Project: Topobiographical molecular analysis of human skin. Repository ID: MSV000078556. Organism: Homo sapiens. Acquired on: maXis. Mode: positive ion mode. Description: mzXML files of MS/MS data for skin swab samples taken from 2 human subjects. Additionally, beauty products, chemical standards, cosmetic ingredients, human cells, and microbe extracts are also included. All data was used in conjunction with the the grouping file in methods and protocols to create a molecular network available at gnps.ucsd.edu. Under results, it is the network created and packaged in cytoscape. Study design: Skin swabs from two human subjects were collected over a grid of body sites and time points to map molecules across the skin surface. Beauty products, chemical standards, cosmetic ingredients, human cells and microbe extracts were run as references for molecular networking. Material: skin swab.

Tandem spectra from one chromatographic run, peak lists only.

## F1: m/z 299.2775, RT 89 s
	95.0841 / 7
	103.0788 / 9
	109.1002 / 19
	174.9025 / 9
	239.2386 / 16
	240.2413 / 9
	257.2468 / 100
	258.2514 / 32
	259.2563 / 11
	275.2577 / 28

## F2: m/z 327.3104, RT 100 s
	135.1152 / 12
	154.1272 / 8
	167.1445 / 8
	169.1942 / 8
	267.2715 / 20
	268.2724 / 13
	285.2798 / 100
	286.2809 / 19
	303.2866 / 18
	304.3019 / 9

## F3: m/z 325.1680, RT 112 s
	101.0581 / 6
	142.1704 / 6
	197.2253 / 6
	201.1875 / 7
	215.1947 / 6
	285.2802 / 100
	286.2810 / 15
	303.2878 / 17
	304.2861 / 7
	317.3116 / 10

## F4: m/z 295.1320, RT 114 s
	120.0827 / 30
	135.1198 / 9
	136.0767 / 18
	149.1295 / 10
	151.1550 / 9
	166.0858 / 63
	239.2390 / 17
	257.2479 / 100
	275.2549 / 23
	293.1341 / 10

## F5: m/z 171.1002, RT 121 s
	109.9850 / 8
	112.0484 / 7
	113.9674 / 7
	124.9690 / 8
	130.0061 / 8
	141.0545 / 7
	148.0520 / 8
	155.0664 / 8
	156.0583 / 7
	171.0987 / 100

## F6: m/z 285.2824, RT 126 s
	103.0761 / 100
	109.1038 / 61
	112.1263 / 48
	116.0720 / 59
	117.0873 / 82
	131.1086 / 72
	145.1259 / 61
	233.2088 / 69
	243.2278 / 49
	283.1532 / 57

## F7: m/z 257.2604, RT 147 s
	95.0857 / 57
	117.0909 / 60
	121.1042 / 62
	130.0515 / 60
	145.1202 / 100
	219.2122 / 64
	237.2211 / 69
	246.0601 / 64
	255.1779 / 64
	255.2332 / 90

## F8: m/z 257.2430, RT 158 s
	95.0891 / 7
	97.9682 / 6
	101.0581 / 6
	120.0794 / 7
	157.0161 / 7
	180.0219 / 6
	221.1130 / 7
	229.0860 / 6
	237.2265 / 7
	257.2457 / 100

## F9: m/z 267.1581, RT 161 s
	95.0872 / 4
	111.1131 / 4
	193.1891 / 6
	211.2015 / 4
	229.2159 / 9
	249.1106 / 23
	250.1080 / 6
	257.0678 / 4
	265.1355 / 4
	267.1566 / 100

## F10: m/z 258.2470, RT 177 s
	103.0747 / 25
	107.0936 / 34
	115.1186 / 25
	174.1538 / 30
	185.1521 / 30
	201.1789 / 35
	207.1530 / 28
	214.0135 / 29
	238.2331 / 38
	258.2469 / 100

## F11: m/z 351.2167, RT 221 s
	116.0570 / 5
	159.1257 / 4
	195.0367 / 4
	211.1409 / 5
	227.1251 / 5
	258.1720 / 5
	312.1863 / 4
	313.3184 / 4
	349.1896 / 15
	351.2148 / 100

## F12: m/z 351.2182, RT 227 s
	111.0384 / 8
	156.1104 / 9
	183.0648 / 9
	242.0998 / 10
	246.1505 / 8
	315.2110 / 8
	327.1791 / 9
	334.2002 / 8
	349.2016 / 12
	351.2142 / 100
